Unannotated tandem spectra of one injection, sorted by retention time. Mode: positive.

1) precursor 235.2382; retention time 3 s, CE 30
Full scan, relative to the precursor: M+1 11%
214.938		5
132.138		10
119.126		8
118.123		100

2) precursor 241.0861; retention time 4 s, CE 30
177.980		9
176.983		24
175.985		17
160.046		15
158.973		13
158.013		17
140.002		17
134.997		12
116.986		45
98.976		100

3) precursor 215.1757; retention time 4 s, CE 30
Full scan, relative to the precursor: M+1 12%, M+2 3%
215.176		44
194.994		68
176.983		68
175.985		40
158.012		22
155.118		29
116.986		34
116.972		25
114.092		35
98.976		100

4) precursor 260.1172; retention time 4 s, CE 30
177.043		12
176.983		34
176.023		20
164.930		15
160.045		10
158.972		17
158.012		20
134.997		10
116.986		47
98.976		100

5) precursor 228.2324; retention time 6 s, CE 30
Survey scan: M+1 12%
228.232		100
220.025		25
208.103		27
195.775		26
142.035		45
119.020		34
95.086		53
93.110		25
92.079		26
71.969		23

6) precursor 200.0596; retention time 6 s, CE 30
177.980		30
176.983		100
175.985		65
158.973		45
153.967		28
135.957		27
116.986		40
116.972		41
114.983		43
98.976		92

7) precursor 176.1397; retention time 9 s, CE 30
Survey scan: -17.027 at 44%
176.142		44
138.992		80
132.138		36
119.049		37
118.123		41
118.086		88
114.983		42
114.092		59
98.976		100
58.066		46

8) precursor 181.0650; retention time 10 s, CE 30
160.046		8
142.035		8
140.002		5
138.993		7
134.997		13
119.019		5
118.968		6
116.986		50
116.973		12
98.976		100

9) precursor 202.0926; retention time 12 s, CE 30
177.980		39
176.983		100
175.985		25
158.972		37
153.967		34
135.957		26
118.968		24
116.986		43
114.983		46
98.976		88

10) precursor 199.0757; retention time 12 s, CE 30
177.980		36
176.983		100
175.985		77
158.972		44
153.967		28
131.995		27
116.986		44
116.972		36
114.983		48
98.976		91

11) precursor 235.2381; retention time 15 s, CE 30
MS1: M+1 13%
132.138		12
119.126		7
118.123		100

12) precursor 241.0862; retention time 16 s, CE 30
177.980		9
176.983		25
175.986		25
160.045		11
158.972		16
158.013		21
140.001		14
134.997		12
116.986		50
98.976		100

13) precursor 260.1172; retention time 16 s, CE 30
177.043		11
176.983		24
176.023		14
175.985		15
164.930		12
158.973		17
158.013		22
140.002		13
116.986		42
98.976		100

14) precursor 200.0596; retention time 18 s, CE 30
177.980		38
176.983		100
175.985		69
158.973		48
153.967		31
135.957		32
116.986		42
116.972		37
114.983		55
98.976		95

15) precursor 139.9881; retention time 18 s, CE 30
138.128		5
124.112		5
116.972		7
113.096		4
84.081		26
72.082		37
70.066		9
58.066		100
57.071		7
56.050		18

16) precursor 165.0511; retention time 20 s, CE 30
148.076		11
145.926		11
143.037		11
142.035		100
137.029		15
124.025		14
123.055		28
119.019		47
62.983		13
61.029		35

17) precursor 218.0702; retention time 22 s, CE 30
194.994		38
193.996		17
176.983		62
175.985		19
158.973		27
153.967		30
135.957		23
116.986		42
114.983		21
98.976		100

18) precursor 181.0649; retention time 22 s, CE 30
160.045		10
142.123		5
142.035		8
139.988		7
138.993		5
134.996		14
119.019		5
116.986		49
116.973		12
98.976		100

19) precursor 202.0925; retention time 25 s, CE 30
177.980		38
176.983		100
175.985		24
158.972		43
153.967		34
135.957		26
132.993		20
116.986		44
114.983		45
98.976		86

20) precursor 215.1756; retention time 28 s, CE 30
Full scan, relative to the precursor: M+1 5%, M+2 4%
215.175		56
194.994		100
176.983		72
175.985		61
158.013		27
155.118		36
134.972		30
116.986		57
114.092		34
98.976		91

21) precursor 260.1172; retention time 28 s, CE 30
194.993		13
176.983		32
176.023		20
164.930		14
160.045		11
158.972		18
158.012		27
134.996		12
116.986		44
98.976		100

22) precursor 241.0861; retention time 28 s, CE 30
177.980		11
176.983		19
175.985		17
160.046		12
158.972		12
158.012		21
140.002		11
134.997		15
116.986		41
98.976		100

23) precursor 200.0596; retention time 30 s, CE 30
177.980		35
176.983		100
175.985		68
158.972		45
153.967		31
135.956		25
116.986		48
116.972		35
114.983		44
98.976		97

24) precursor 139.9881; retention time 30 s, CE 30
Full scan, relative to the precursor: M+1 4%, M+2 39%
138.128		5
116.972		7
98.976		5
86.097		5
84.081		27
72.082		38
70.066		10
58.066		100
57.071		7
56.050		20

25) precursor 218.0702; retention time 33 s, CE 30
194.993		49
176.983		64
175.985		23
158.973		37
153.967		37
135.956		25
134.973		17
116.986		41
114.983		28
98.976		100

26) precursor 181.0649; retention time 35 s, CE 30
160.046		11
142.123		6
142.035		6
140.105		5
139.988		7
138.992		5
134.997		16
116.986		48
116.973		10
98.976		100

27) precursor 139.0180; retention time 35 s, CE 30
124.112		5
116.972		7
98.976		6
86.097		4
84.081		23
72.082		40
70.066		9
58.066		100
57.071		7
56.050		18

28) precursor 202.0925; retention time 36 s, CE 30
177.981		38
176.983		100
175.985		27
158.972		44
153.967		34
135.957		28
118.968		21
116.986		40
114.983		54
98.976		84

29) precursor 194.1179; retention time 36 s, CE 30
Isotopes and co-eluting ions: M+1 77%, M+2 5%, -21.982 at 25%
194.118		100
155.995		35
155.154		39
154.121		32
153.874		20
135.044		33
128.001		22
89.060		58
58.066		22

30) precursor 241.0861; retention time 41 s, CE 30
177.981		11
176.983		21
175.985		18
160.046		11
158.972		14
158.013		19
140.002		13
134.997		15
116.986		43
98.976		100

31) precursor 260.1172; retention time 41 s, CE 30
194.993		12
177.043		12
176.983		32
176.023		15
158.973		17
158.012		21
140.002		10
134.996		14
116.986		47
98.976		100

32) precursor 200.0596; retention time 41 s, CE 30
177.980		35
176.983		97
175.985		73
158.972		52
153.967		35
135.957		28
116.986		50
116.972		39
114.983		48
98.976		100

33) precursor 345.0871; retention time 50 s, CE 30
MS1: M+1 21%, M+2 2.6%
345.087		100
301.096		1

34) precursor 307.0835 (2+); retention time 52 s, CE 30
179.048		41
177.033		100
162.022		41
148.060		16
144.011		13
131.045		14
130.050		89
84.045		62
76.040		18
76.022		34

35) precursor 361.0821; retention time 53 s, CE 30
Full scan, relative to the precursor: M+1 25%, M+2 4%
361.082		100
344.075		5
343.071		13
260.899		2
217.064		6
152.057		20
132.048		2
114.038		2
97.029		3
92.079		2

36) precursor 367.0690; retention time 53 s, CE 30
271.887		28
220.064		27
217.063		42
201.766		19
152.057		100
97.029		36
92.078		33
85.112		20
63.948		18

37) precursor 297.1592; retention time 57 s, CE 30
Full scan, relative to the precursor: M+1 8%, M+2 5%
256.263		4
240.110		3
239.106		35
214.939		6
172.953		5
164.930		8
154.942		7
136.931		5
98.985		5
59.061		100

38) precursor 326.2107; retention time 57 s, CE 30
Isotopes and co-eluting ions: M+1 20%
283.070		19
266.879		11
239.106		5
206.055		6
164.930		100
146.982		3
88.113		22

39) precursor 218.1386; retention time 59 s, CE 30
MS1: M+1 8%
104.993		8
80.949		100

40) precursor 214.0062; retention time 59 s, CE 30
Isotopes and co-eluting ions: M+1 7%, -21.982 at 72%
214.006		15
135.003		4
114.092		3
104.993		13
98.919		36
96.922		100
90.977		8
82.945		8
80.949		34

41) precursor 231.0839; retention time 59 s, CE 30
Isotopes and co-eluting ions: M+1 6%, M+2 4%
164.930		4
130.086		8
105.996		6
104.993		100
90.977		22
82.946		33
80.949		82

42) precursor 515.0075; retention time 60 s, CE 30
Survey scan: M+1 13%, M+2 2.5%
268.998		38
187.999		5
186.995		100
104.993		84

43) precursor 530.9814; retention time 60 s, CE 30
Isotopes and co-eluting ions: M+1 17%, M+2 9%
284.972		35
268.998		24
246.951		18
246.868		21
202.969		85
186.995		70
120.966		78
104.993		100
82.946		30
80.949		22

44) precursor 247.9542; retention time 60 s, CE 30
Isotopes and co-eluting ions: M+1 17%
186.912		13
164.930		15
105.996		4
104.993		100
82.946		81
80.949		92

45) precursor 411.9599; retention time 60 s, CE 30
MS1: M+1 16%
268.915		4
246.951		4
244.954		4
186.995		35
186.912		6
105.996		4
104.993		100
82.946		22
80.949		27

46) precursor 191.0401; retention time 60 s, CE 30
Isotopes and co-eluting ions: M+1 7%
191.040		22
173.030		4
150.013		5
149.024		4
106.997		32
105.996		71
104.993		100
62.983		5

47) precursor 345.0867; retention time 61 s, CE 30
244.871		23
220.896		28
202.886		42
186.912		41
164.930		19
104.993		61
98.920		60
96.922		100
82.946		31
80.949		76

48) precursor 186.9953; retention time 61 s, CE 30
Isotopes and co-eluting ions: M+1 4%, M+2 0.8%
104.993		100

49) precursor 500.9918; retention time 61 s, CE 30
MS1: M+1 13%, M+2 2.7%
268.998		27
268.916		4
254.983		14
187.999		5
186.995		97
172.980		13
104.993		100
90.977		6
80.949		3

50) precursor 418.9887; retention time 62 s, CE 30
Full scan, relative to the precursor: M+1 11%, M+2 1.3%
186.995		47
172.980		11
104.993		100
90.977		9

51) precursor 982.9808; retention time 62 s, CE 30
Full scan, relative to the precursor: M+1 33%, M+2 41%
490.962		6
433.005		13
408.960		15
350.918		7
270.002		6
268.998		100
246.951		12
244.954		36
186.995		52
104.993		28

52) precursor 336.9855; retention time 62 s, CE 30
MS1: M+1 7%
186.995		34
186.912		6
172.980		12
104.993		100
90.977		11

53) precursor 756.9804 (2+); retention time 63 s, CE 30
433.005		13
284.972		35
268.998		100
262.925		19
260.928		12
244.954		20
202.969		23
186.995		65
120.966		12
104.993		35

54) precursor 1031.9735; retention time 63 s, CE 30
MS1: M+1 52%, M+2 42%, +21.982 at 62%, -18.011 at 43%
515.005		7
433.004		15
292.960		9
284.972		17
268.998		100
260.928		9
244.954		20
202.969		11
186.995		61
104.993		38

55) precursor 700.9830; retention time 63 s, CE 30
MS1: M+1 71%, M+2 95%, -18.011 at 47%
350.918		9
292.960		58
268.998		79
246.951		9
244.954		27
186.995		89
128.954		100
120.966		9
104.993		84
80.949		13

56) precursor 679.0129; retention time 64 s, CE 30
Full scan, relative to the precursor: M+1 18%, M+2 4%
350.919		6
270.002		8
268.998		100
268.917		7
187.999		4
186.995		93
104.993		49

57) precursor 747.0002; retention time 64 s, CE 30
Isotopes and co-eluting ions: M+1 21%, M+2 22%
350.918		6
270.002		7
268.998		100
268.917		4
254.983		17
244.954		7
187.999		5
186.995		97
172.980		5
104.993		61

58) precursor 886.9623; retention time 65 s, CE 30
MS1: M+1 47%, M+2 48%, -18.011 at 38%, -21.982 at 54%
433.004		14
350.918		7
284.973		13
270.002		8
268.998		100
254.983		6
244.954		15
202.969		7
186.995		70
104.993		45

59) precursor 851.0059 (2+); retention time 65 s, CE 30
596.928		9
515.008		12
448.979		10
433.005		26
350.917		8
284.972		44
268.998		100
244.954		10
202.969		24
186.995		48

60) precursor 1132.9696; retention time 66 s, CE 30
515.008		14
433.004		23
350.918		6
284.973		17
270.002		7
268.998		100
244.954		13
202.969		10
186.995		58
104.993		34

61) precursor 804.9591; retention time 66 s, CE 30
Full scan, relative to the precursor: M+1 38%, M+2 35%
433.003		9
350.917		15
284.972		9
270.002		8
268.998		100
254.983		12
244.954		19
202.970		9
186.995		83
104.993		66

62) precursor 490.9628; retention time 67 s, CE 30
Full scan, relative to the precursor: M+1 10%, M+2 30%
350.918		18
268.997		11
268.915		100
244.954		18
204.922		6
186.995		45
186.912		41
104.993		65
82.946		8
80.949		20

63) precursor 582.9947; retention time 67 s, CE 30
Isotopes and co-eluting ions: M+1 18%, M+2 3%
350.918		7
268.998		49
268.915		11
254.983		18
187.999		5
186.995		100
172.980		11
128.954		4
104.993		85
90.977		4

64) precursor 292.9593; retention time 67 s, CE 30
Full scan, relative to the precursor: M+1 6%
128.954		100
104.993		5

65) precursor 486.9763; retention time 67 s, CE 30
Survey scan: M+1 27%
362.837		23
344.828		19
268.915		17
254.983		22
186.995		72
186.912		13
172.980		26
128.954		42
104.993		100
78.956		18

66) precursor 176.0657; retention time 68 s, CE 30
176.066		77
173.078		33
137.069		10
135.003		19
114.092		11
104.993		100
90.977		62
62.983		22

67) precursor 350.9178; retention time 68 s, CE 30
268.915		6
204.923		3
186.995		40
186.912		22
104.993		100

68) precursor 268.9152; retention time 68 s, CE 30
186.995		6
186.912		5
104.993		100

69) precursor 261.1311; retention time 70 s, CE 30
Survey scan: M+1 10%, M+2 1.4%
261.131		100
244.896		3
186.912		5
181.023		4
180.904		19
164.930		52
142.948		10
132.138		3
104.993		8
96.922		6

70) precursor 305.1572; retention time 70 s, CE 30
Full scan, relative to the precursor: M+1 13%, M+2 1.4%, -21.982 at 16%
305.157		100
303.142		2
288.860		17
246.868		2
244.870		3
204.923		6
186.912		20
164.930		22
104.993		8
62.983		2

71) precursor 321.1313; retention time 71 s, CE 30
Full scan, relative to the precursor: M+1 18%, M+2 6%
321.131		80
319.136		34
304.834		29
280.909		19
202.885		20
186.912		30
180.904		20
164.930		79
128.954		15
104.993		100

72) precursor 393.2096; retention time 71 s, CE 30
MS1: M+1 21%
393.210		100
268.915		13
226.904		16
186.995		38
186.912		31
144.985		17
144.927		18
128.954		17
104.993		68
62.983		26

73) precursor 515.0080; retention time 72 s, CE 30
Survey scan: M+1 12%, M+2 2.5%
350.919		4
270.002		4
268.998		41
268.916		19
226.905		6
187.998		6
186.995		100
186.912		7
128.954		12
104.993		89

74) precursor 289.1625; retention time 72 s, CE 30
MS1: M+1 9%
289.162		100
287.147		9
204.922		9
199.133		6
186.912		25
164.930		99
128.953		6
104.993		14
92.079		6
62.983		7

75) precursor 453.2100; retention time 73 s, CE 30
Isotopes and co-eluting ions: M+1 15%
453.209		100
435.333		42
420.188		31
323.191		34
226.903		38
104.993		38

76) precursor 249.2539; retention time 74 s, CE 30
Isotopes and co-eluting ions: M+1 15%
186.912		14
164.930		100
133.142		4
132.138		65
128.954		27
118.123		22
104.993		18
92.076		4
82.946		6

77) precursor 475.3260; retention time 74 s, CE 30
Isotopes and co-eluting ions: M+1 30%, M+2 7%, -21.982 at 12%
475.326		100
226.988		15
226.905		19
186.995		20
144.927		26
128.954		24
104.993		27
92.077		17
89.060		25
62.983		27

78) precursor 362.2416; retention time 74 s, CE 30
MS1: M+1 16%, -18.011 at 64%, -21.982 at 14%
362.241		46
359.285		13
359.240		11
288.861		31
194.056		10
128.954		33
104.993		100
99.039		9
56.899		9

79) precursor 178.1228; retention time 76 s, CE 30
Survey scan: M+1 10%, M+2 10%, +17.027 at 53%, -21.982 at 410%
178.123		21
140.105		59
139.073		8
138.993		11
134.996		18
119.049		9
116.986		59
116.972		12
98.976		100
98.058		9

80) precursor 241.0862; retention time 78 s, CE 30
176.983		24
175.985		20
158.973		15
158.012		22
134.997		11
116.986		47
103.076		15
98.976		100
78.957		16
59.050		11

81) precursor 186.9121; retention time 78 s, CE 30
186.912		16
184.170		3
184.073		17
170.154		16
142.948		11
125.000		5
124.937		5
119.019		3
104.993		100
86.097		7

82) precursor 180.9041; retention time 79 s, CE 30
180.904		15
178.122		8
160.045		11
142.948		9
140.105		69
134.997		19
116.986		50
116.972		7
98.976		100
98.058		9

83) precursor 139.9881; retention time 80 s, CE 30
138.091		6
124.112		5
98.985		5
97.050		4
84.081		29
72.082		40
70.066		10
58.066		100
57.071		7
56.050		19

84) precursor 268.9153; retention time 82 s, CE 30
266.173		13
226.903		8
210.185		4
204.923		14
186.996		9
186.912		48
180.175		5
104.993		100
98.985		4
57.071		5

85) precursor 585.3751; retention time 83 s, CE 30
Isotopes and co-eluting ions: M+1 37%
585.375		67
545.948		46
202.107		46
150.191		43
109.904		41
102.092		100
92.078		75
70.100		38

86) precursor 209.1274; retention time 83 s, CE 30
209.127		5
194.136		9
193.132		100
192.124		44
164.093		22
151.085		4
150.077		5
137.082		19
125.070		5
84.081		10

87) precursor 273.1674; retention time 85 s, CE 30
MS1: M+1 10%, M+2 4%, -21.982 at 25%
273.167		100
155.201		7
128.954		20
58.066		8

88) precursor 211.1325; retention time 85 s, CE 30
209.127		4
194.136		11
193.132		100
192.124		43
164.093		26
150.078		5
137.082		18
125.070		7
110.059		5
84.082		11

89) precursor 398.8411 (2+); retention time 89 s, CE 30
782.193		34
675.854		35
593.759		30
329.152		28
315.453		28
282.851		33
280.047		27
180.904		100
116.193		27
61.490		28

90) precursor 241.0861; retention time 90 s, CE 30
177.981		12
176.983		26
175.985		20
160.045		14
158.972		14
158.013		23
140.002		19
134.997		15
116.986		47
98.976		100

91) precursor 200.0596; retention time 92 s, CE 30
177.980		29
176.983		100
175.985		59
158.972		40
153.967		30
135.956		30
116.986		34
116.972		36
114.983		46
98.976		76

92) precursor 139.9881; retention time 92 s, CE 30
138.128		4
138.092		4
116.972		5
86.097		5
84.081		26
72.082		37
70.066		9
58.066		100
57.071		8
56.050		18

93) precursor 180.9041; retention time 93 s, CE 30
178.122		5
160.045		13
142.123		6
142.035		9
140.104		21
139.988		6
134.997		17
116.986		54
116.973		11
98.976		100

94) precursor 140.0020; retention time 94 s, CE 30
138.128		3
138.091		3
124.112		4
116.972		5
84.081		25
72.082		38
70.066		9
58.066		100
57.071		7
56.050		18

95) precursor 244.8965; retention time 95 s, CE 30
204.922		32
186.912		86
177.980		29
164.930		66
161.066		69
160.046		79
142.035		61
119.019		100
104.993		35
98.976		35

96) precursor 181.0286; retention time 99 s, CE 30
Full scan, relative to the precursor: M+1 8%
155.047		16
140.105		3
127.016		52
116.986		9
98.985		100
98.976		16

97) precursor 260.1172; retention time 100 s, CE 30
177.043		8
176.983		20
164.930		100
160.046		9
158.972		11
158.012		14
142.948		20
134.997		10
116.986		23
98.976		53

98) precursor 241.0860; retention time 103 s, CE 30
177.981		10
176.983		28
175.986		17
160.045		15
158.972		16
158.013		14
140.002		11
134.997		13
116.986		46
98.976		100

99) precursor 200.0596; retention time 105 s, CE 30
177.981		34
176.983		100
175.985		69
158.972		48
153.967		29
135.957		31
116.986		40
116.972		40
114.983		49
98.976		83

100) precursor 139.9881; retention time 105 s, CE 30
138.128		5
116.972		6
98.985		5
86.097		5
84.081		26
72.082		40
70.066		10
58.066		100
57.071		8
56.050		18

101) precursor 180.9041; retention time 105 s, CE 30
160.045		11
155.047		12
142.035		8
140.105		14
134.997		18
127.016		35
116.986		45
116.973		10
98.985		63
98.976		100

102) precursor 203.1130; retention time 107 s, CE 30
177.980		100
176.983		74
164.930		57
160.045		40
158.973		40
142.035		70
118.968		62
116.986		41
114.983		45
98.976		79

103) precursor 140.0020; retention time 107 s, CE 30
138.128		4
124.112		4
116.972		5
86.097		4
84.081		27
72.082		36
70.066		9
58.066		100
57.071		8
56.050		16

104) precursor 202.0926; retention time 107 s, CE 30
177.980		45
176.983		100
175.985		24
158.972		45
153.967		35
135.957		35
118.968		30
116.986		42
114.983		60
98.976		83

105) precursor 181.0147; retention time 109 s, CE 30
160.046		13
155.047		9
142.035		9
140.105		11
134.996		14
127.016		21
116.986		50
116.973		10
98.985		46
98.976		100

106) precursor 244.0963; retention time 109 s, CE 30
227.093		36
186.912		23
177.981		27
176.983		21
161.066		30
160.046		52
142.035		49
119.019		45
116.986		51
98.976		100

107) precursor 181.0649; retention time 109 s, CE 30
155.047		10
142.948		10
142.035		9
140.105		11
134.996		15
127.016		23
116.986		51
116.973		10
98.985		44
98.976		100

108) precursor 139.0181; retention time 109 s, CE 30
117.970		3
116.972		6
98.985		5
98.976		4
84.081		23
72.082		38
70.066		8
58.066		100
57.071		7
56.050		19

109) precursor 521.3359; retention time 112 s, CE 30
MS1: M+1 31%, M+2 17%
486.366		27
485.357		100
451.998		13
261.213		15
168.946		12
117.959		11
102.092		46
90.065		13
56.075		11

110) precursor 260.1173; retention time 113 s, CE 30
176.983		35
176.023		13
175.985		12
164.930		94
158.973		20
158.012		24
142.948		26
134.997		14
116.986		46
98.976		100

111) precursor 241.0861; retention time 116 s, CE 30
177.980		9
176.983		25
175.985		19
160.045		17
158.972		16
158.013		22
140.002		11
134.997		14
116.986		49
98.976		100

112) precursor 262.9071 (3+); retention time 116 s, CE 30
261.131		9
244.897		14
177.044		10
176.983		13
164.930		100
160.046		14
142.948		19
132.138		47
116.986		18
98.976		40

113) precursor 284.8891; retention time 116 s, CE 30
164.930		100
141.842		19
59.061		21

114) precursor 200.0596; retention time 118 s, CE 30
177.980		31
176.983		100
175.985		68
158.972		41
153.967		31
135.957		27
116.986		40
116.973		34
114.983		46
98.976		84

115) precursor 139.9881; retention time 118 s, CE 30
138.128		5
116.972		6
98.976		4
86.097		4
84.081		27
72.082		36
70.066		9
58.066		100
57.071		6
56.050		17

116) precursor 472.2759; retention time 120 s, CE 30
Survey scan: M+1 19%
334.182		73
294.952		62
85.029		100
57.952		62

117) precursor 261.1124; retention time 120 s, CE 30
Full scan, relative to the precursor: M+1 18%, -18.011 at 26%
189.055		38
176.983		31
164.930		88
160.045		19
158.973		20
158.013		19
142.948		22
132.138		51
116.986		40
98.976		100

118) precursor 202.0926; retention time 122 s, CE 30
177.980		36
176.983		100
175.985		20
158.973		42
153.967		25
135.957		29
118.968		19
116.986		33
114.983		45
98.976		73

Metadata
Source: Homo sapiens
Mass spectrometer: Thermo Q Exactive Orbitrap
Study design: Untargeted lipidomics of three human cell types (THP1, K562 and mobilized peripheral blood CD34+ cells) at baseline, focusing on phospholipids relevant to endosomal antiviral immunity. The design compares cell types, each with three replicates, in both ionisation polarities.
Sample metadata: strain: mobilized peripheral blood CD34+ cells; material: cultured cells; group: mPB-CD34+; chromatography: Reversed phase; ACQUITY UPLC HSS T3 (150 x 2.1mm,1.8um)
Project: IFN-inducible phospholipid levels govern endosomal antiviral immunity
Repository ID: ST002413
